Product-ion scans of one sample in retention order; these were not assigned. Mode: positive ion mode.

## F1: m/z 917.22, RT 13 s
-----
551.45: 3
579.94: 2
591.05: 7
591.99: 2
607.19: 5
621.10: 11
637.95: 8
639.08: 100
640.35: 2
799.29: 3
857.19: 4
869.17: 5
884.14: 3
885.24: 98
899.02: 8
-----

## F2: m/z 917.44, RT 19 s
-----
428.99: 2
432.10: 3
503.18: 5
509.56: 3
521.10: 9
550.90: 2
579.02: 6
591.09: 13
607.14: 7
621.18: 14
622.14: 3
637.87: 5
639.08: 100
640.14: 14
799.31: 2
857.43: 3
858.39: 11
866.84: 4
869.16: 4
870.28: 3
871.65: 3
884.49: 3
885.27: 100
886.28: 6
899.22: 4
917.30: 11
-----

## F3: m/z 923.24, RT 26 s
-----
537.14: 5
612.95: 16
644.27: 2
645.04: 100
646.06: 20
849.13: 2
864.35: 3
865.10: 3
890.98: 3
923.17: 39
-----

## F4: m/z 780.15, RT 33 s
-----
265.65: 12
381.37: 10
382.55: 8
392.37: 3
400.39: 56
478.48: 8
507.84: 18
510.36: 4
515.79: 23
517.16: 19
518.37: 28
525.11: 13
526.56: 16
528.47: 33
548.33: 12
551.81: 11
575.45: 86
576.27: 4
584.40: 19
596.38: 7
605.50: 14
615.39: 8
627.49: 12
643.40: 100
644.32: 65
645.13: 7
652.16: 9
653.56: 21
654.16: 15
661.40: 36
662.49: 38
663.16: 37
664.37: 18
711.44: 58
712.21: 92
713.43: 4
-----

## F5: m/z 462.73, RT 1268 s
-----
133.98: 14
188.03: 4
218.76: 100
219.74: 6
220.76: 5
244.65: 11
-----

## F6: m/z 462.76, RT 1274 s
-----
134.00: 14
188.08: 4
218.77: 100
219.76: 11
220.81: 5
242.69: 3
244.69: 9
-----

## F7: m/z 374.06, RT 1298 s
-----
138.83: 8
139.89: 7
145.07: 6
146.80: 3
156.94: 3
159.00: 5
170.98: 4
184.97: 11
186.95: 3
192.88: 5
217.86: 3
219.04: 6
227.02: 6
231.93: 3
259.99: 3
261.00: 10
289.98: 14
342.04: 100
374.03: 10
-----

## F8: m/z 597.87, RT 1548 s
-----
250.10: 3
341.71: 4
361.89: 2
377.56: 4
379.14: 8
379.81: 100
408.40: 2
410.82: 16
461.58: 2
469.45: 3
568.03: 2
597.48: 12
-----

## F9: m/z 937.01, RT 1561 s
-----
300.21: 9
337.78: 44
568.68: 37
576.59: 16
597.49: 25
616.51: 16
636.30: 5
648.64: 34
654.71: 31
672.19: 9
674.39: 27
686.33: 100
732.87: 33
740.27: 6
743.29: 49
761.78: 19
800.86: 4
857.23: 5
859.47: 6
919.57: 17
935.39: 46
936.75: 17
-----

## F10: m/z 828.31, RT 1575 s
-----
268.86: 4
335.78: 8
352.62: 5
440.55: 2
488.69: 5
539.65: 6
547.96: 8
549.97: 100
565.36: 8
631.57: 7
645.89: 3
663.46: 6
682.24: 6
735.84: 16
760.21: 3
765.42: 11
781.02: 6
810.11: 6
-----

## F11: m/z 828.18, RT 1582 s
-----
401.51: 7
420.20: 8
477.97: 7
548.13: 26
548.98: 7
550.11: 100
556.53: 13
584.18: 12
585.67: 6
590.45: 8
624.77: 5
690.17: 4
692.61: 7
728.27: 3
758.95: 20
760.68: 10
763.02: 10
781.21: 7
797.08: 19
811.23: 5
828.49: 4
-----

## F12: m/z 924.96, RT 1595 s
-----
488.47: 15
533.31: 14
556.18: 28
645.08: 21
646.10: 41
646.98: 100
652.45: 23
659.16: 39
720.10: 11
721.41: 9
729.39: 11
788.12: 34
789.05: 16
832.42: 14
856.07: 13
857.12: 12
-----

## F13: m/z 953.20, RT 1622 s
-----
395.79: 7
421.03: 15
508.78: 22
567.35: 27
573.40: 8
608.72: 5
613.23: 35
642.79: 22
652.50: 11
675.06: 100
675.81: 8
681.09: 59
757.61: 13
770.34: 7
817.33: 71
838.29: 17
884.77: 30
894.63: 21
907.25: 9
920.11: 19
921.05: 15
-----

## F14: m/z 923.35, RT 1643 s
-----
429.93: 4
459.60: 4
467.88: 11
565.09: 7
581.77: 2
607.08: 3
613.02: 36
613.88: 7
624.94: 15
643.92: 32
645.02: 76
646.00: 19
650.35: 3
660.85: 3
679.52: 11
684.82: 3
692.27: 8
718.44: 3
748.84: 8
786.34: 11
795.61: 11
823.14: 9
906.47: 4
922.97: 100
-----

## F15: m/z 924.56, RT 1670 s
-----
448.45: 11
539.13: 7
568.95: 6
590.56: 4
594.45: 28
613.19: 20
614.09: 4
621.19: 4
630.74: 19
632.46: 11
635.73: 12
644.95: 100
646.15: 53
647.04: 14
681.23: 5
719.36: 17
720.08: 12
727.24: 4
730.42: 4
749.26: 2
758.05: 7
787.22: 8
788.23: 12
815.56: 5
817.04: 10
842.71: 5
855.39: 6
878.31: 20
924.23: 80
-----

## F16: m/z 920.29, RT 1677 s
-----
440.60: 19
497.84: 12
533.11: 25
552.50: 7
565.33: 11
566.82: 27
579.05: 16
598.01: 9
608.47: 13
610.24: 15
614.96: 12
623.81: 2
640.16: 21
641.33: 27
642.06: 17
645.02: 5
668.15: 3
784.48: 8
789.38: 15
851.83: 2
861.51: 4
873.75: 7
874.89: 4
887.17: 100
888.32: 17
889.53: 16
901.25: 25
902.83: 23
920.29: 8
-----

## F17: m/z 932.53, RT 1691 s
-----
553.60: 9
573.98: 6
590.96: 5
593.99: 8
604.96: 8
621.15: 10
623.18: 8
635.32: 8
636.50: 31
645.11: 7
653.06: 45
653.85: 5
655.17: 10
657.92: 11
678.84: 15
684.51: 11
699.85: 5
705.86: 5
713.52: 10
728.36: 15
816.64: 4
817.48: 4
858.99: 9
860.98: 8
872.03: 9
883.53: 28
885.49: 9
893.63: 4
894.84: 4
896.02: 10
896.80: 47
899.22: 100
899.98: 25
901.10: 25
913.17: 21
914.09: 6
-----

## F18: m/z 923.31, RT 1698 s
-----
318.58: 2
537.42: 5
586.76: 4
591.95: 3
612.94: 12
613.76: 4
625.00: 6
644.98: 100
646.00: 39
651.56: 6
670.16: 2
681.79: 8
720.72: 4
729.62: 4
769.98: 3
786.49: 8
800.26: 3
815.35: 3
889.96: 5
903.71: 7
923.35: 64
-----

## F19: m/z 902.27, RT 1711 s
-----
559.18: 3
564.16: 2
572.53: 4
591.07: 60
591.98: 21
605.10: 9
623.05: 100
630.43: 4
704.77: 3
721.56: 7
766.36: 4
771.15: 3
812.01: 5
821.38: 10
833.26: 4
835.11: 6
840.88: 3
843.16: 6
856.22: 3
869.02: 53
870.03: 30
902.10: 6
-----

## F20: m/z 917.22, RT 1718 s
-----
520.75: 3
589.02: 3
593.09: 9
593.70: 3
607.03: 14
620.99: 4
630.00: 4
633.84: 2
634.63: 4
637.43: 6
639.00: 77
640.15: 5
672.01: 3
727.00: 2
742.38: 3
766.58: 2
799.74: 6
806.74: 5
857.25: 23
858.34: 7
859.29: 7
868.95: 3
885.34: 100
898.49: 4
902.44: 2
917.46: 9
-----

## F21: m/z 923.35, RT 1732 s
-----
547.24: 3
612.95: 12
613.88: 5
618.75: 3
625.20: 4
627.08: 9
644.97: 100
645.99: 24
653.20: 4
654.68: 9
718.69: 5
758.33: 4
804.31: 6
839.44: 5
855.59: 3
859.24: 3
874.37: 3
892.55: 7
904.19: 7
904.95: 3
923.36: 34
-----

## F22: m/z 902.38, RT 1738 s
-----
525.80: 3
563.08: 9
586.23: 7
591.13: 87
592.06: 35
600.56: 3
604.45: 4
623.13: 70
624.18: 46
627.98: 3
707.48: 3
766.36: 5
817.13: 4
837.76: 4
843.05: 7
867.11: 3
868.00: 17
869.17: 100
870.09: 39
885.38: 6
902.30: 25
-----

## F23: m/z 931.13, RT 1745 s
-----
378.75: 9
522.81: 7
550.14: 5
591.80: 12
593.04: 5
604.65: 2
605.78: 4
609.46: 14
620.84: 22
621.84: 9
629.16: 4
635.44: 9
651.73: 2
652.40: 9
653.16: 33
654.11: 17
655.90: 7
733.18: 7
799.09: 4
800.29: 9
802.82: 11
815.40: 6
869.92: 5
871.25: 29
872.28: 11
897.80: 9
898.45: 6
899.24: 100
912.17: 7
913.48: 5
929.42: 6
931.17: 18
-----

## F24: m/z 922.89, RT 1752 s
-----
359.04: 3
536.95: 2
597.19: 2
612.99: 24
616.89: 4
626.94: 5
644.98: 100
654.29: 3
655.95: 3
675.14: 5
837.39: 5
838.80: 5
860.23: 3
904.21: 15
921.39: 8
922.89: 20
-----

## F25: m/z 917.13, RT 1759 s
-----
343.59: 3
521.09: 4
551.05: 4
551.89: 9
565.25: 3
579.20: 3
607.20: 3
613.07: 3
621.29: 2
622.02: 2
635.74: 4
638.41: 10
639.14: 71
639.99: 5
673.92: 3
793.21: 3
799.14: 6
808.80: 5
857.13: 5
858.31: 12
877.10: 2
884.09: 4
885.29: 100
917.49: 4
-----

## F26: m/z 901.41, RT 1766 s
-----
496.94: 2
530.97: 3
549.02: 3
550.31: 5
559.20: 8
577.90: 2
591.12: 82
604.95: 4
621.73: 4
623.09: 71
624.12: 5
658.02: 3
658.66: 3
726.45: 5
836.96: 4
842.05: 7
855.12: 2
869.10: 100
901.48: 11
-----

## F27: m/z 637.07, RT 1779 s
-----
535.81: 2
545.11: 26
551.28: 2
563.02: 5
618.99: 100
637.10: 12
-----

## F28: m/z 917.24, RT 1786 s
-----
551.31: 3
552.36: 4
564.01: 3
566.01: 2
588.99: 4
591.06: 7
607.00: 8
621.38: 5
636.84: 6
638.25: 8
639.06: 92
640.03: 10
779.87: 3
799.33: 7
808.76: 2
857.24: 7
858.32: 15
884.40: 3
885.27: 100
886.51: 2
-----

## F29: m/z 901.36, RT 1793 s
-----
298.92: 2
442.72: 3
515.14: 2
531.03: 4
549.04: 3
557.91: 3
563.07: 7
572.17: 3
575.25: 3
577.20: 2
591.05: 100
593.06: 4
605.25: 11
622.04: 14
623.12: 99
624.10: 8
627.10: 4
841.80: 6
843.16: 2
869.12: 68
869.85: 5
883.28: 3
901.50: 22
-----

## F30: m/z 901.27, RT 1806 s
-----
379.74: 3
515.35: 8
530.95: 7
532.10: 3
533.23: 8
540.97: 4
547.20: 4
559.00: 3
567.22: 4
591.01: 84
605.10: 2
619.28: 8
621.20: 6
622.22: 15
623.05: 100
624.04: 6
627.21: 2
814.25: 3
837.18: 2
840.03: 4
841.28: 15
842.22: 9
854.93: 3
863.93: 4
864.66: 3
869.14: 41
871.41: 2
872.38: 4
886.49: 3
901.31: 17
-----

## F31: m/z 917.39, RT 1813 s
-----
488.88: 3
579.07: 3
605.80: 3
606.98: 14
621.03: 5
637.83: 9
639.09: 44
640.12: 8
799.29: 5
857.16: 7
858.51: 12
884.15: 17
885.32: 100
886.27: 4
899.30: 2
917.44: 11
-----

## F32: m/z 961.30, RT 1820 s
-----
637.12: 5
651.13: 5
681.72: 3
683.03: 25
843.26: 3
901.23: 14
902.31: 6
929.33: 100
930.20: 5
943.29: 2
961.35: 6
-----

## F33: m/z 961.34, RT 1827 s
-----
637.10: 6
651.06: 2
683.17: 16
901.34: 12
902.38: 7
914.20: 2
929.22: 100
930.17: 6
-----

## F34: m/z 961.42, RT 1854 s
-----
605.05: 4
636.90: 8
651.22: 5
683.07: 26
901.29: 11
902.13: 7
914.15: 3
928.49: 5
929.25: 100
930.36: 7
-----

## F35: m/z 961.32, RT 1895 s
-----
578.14: 2
605.11: 3
637.02: 10
683.02: 23
901.31: 6
902.25: 7
915.20: 3
928.30: 3
929.21: 100
930.30: 2
-----

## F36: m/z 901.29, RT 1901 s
-----
558.89: 2
591.00: 100
604.96: 2
622.13: 23
623.07: 56
755.24: 3
836.72: 2
842.20: 5
869.14: 62
901.35: 9
-----

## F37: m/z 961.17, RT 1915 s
-----
577.96: 4
604.86: 7
637.09: 3
651.21: 2
680.89: 3
681.95: 3
683.09: 20
901.30: 12
902.27: 4
914.32: 4
928.02: 3
929.23: 100
961.20: 3
-----

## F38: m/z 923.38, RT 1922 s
-----
537.16: 7
613.00: 27
614.10: 8
644.22: 6
645.02: 100
646.06: 33
923.20: 83
-----

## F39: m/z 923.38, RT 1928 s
-----
537.19: 4
612.10: 3
613.11: 13
614.10: 4
644.01: 3
645.05: 100
646.03: 22
876.87: 2
923.21: 52
-----

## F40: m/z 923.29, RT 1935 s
-----
537.21: 5
547.32: 2
612.94: 24
614.16: 4
644.11: 6
645.05: 100
646.05: 13
877.82: 2
923.25: 38
-----

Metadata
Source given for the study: six distinct collections of cyanobacteria
Mass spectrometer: LCQ Classic
Preparation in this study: Cyanobacterial extracts fractionated into nine fractions by polarity; LC-MS/MS on an LCQ Classic.
This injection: fraction: E
Data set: Molecular networking as a dereplication strategy-Figure 3
